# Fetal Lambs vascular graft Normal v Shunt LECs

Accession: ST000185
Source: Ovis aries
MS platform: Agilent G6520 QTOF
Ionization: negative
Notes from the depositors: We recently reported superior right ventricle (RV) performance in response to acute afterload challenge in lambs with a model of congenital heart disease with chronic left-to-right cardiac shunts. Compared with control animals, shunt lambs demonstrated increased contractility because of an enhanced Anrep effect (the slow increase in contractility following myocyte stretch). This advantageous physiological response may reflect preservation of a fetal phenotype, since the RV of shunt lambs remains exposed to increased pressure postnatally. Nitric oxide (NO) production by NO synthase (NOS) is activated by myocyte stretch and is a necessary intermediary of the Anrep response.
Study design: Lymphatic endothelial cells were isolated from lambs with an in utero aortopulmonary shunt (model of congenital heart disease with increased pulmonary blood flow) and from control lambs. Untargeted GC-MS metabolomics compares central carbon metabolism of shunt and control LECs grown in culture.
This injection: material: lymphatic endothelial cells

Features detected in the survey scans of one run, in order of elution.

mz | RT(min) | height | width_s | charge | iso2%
323.007 | 4.62 | 1.1e3 | 35 | - | -
152.036 | 4.64 | 1.2e3 | 16 | - | -
780.027 | 4.64 | 1.0e3 | 75 | - | -
486.940 | 4.64 | 9.5e2 | 15 | - | -
402.973 | 4.64 | 9.0e2 | 22 | - | -
438.856 | 4.66 | 1.3e3 | 77 | - | -
412.852 | 4.66 | 1.1e3 | 9 | - | -
194.889 | 4.67 | 1.4e3 | 10 | - | -
436.863 | 4.67 | 1.2e3 | 35 | - | -
468.894 | 4.69 | 8.9e2 | 11 | - | -
187.004 | 4.71 | 1.3e3 | 12 | - | -
855.984 | 4.71 | 8.6e2 | 9 | - | -
258.919 | 4.71 | 8.2e2 | 7 | - | -
247.055 | 4.72 | 1.4e3 | 18 | - | -
424.838 | 4.72 | 9.7e2 | 30 | - | -
794.943 | 4.72 | 9.4e2 | 9 | - | -
466.886 | 4.72 | 8.1e2 | 12 | - | -
544.972 | 4.72 | 8.1e2 | 13 | - | -
208.070 | 4.74 | 1.6e3 | 98 | - | -
304.987 | 4.74 | 1.6e3 | 20 | - | -
276.948 | 4.74 | 1.5e3 | 36 | - | -
253.215 | 4.74 | 9.8e2 | 17 | - | -
337.225 | 4.74 | 8.2e2 | 8 | - | -
192.882 | 4.76 | 1.5e3 | 46 | - | -
881.020 | 4.76 | 1.4e3 | 26 | - | -
414.827 | 4.76 | 8.6e2 | 9 | - | -
1008.018 | 4.76 | 8.5e2 | 15 | - | -
1006.025 | 4.76 | 8.4e2 | 87 | - | -
185.152 | 4.77 | 9.7e2 | 17 | - | -
189.002 | 4.77 | 9.3e2 | 23 | - | -
1032.981 | 4.77 | 8.7e2 | 32 | - | -
404.983 | 4.77 | 8.2e2 | 17 | - | -
303.987 | 4.77 | 8.2e2 | 26 | - | -
285.098 | 4.81 | 1.6e3 | 66 | - | -
165.004 | 4.81 | 1.1e3 | 17 | - | -
239.127 | 4.81 | 9.4e2 | 30 | - | -
201.111 | 4.82 | 1.4e3 | 30 | - | -
218.928 | 4.82 | 1.1e3 | 23 | - | -
176.982 | 4.82 | 1.1e3 | 11 | - | -
339.202 | 4.82 | 1.0e3 | 24 | - | -
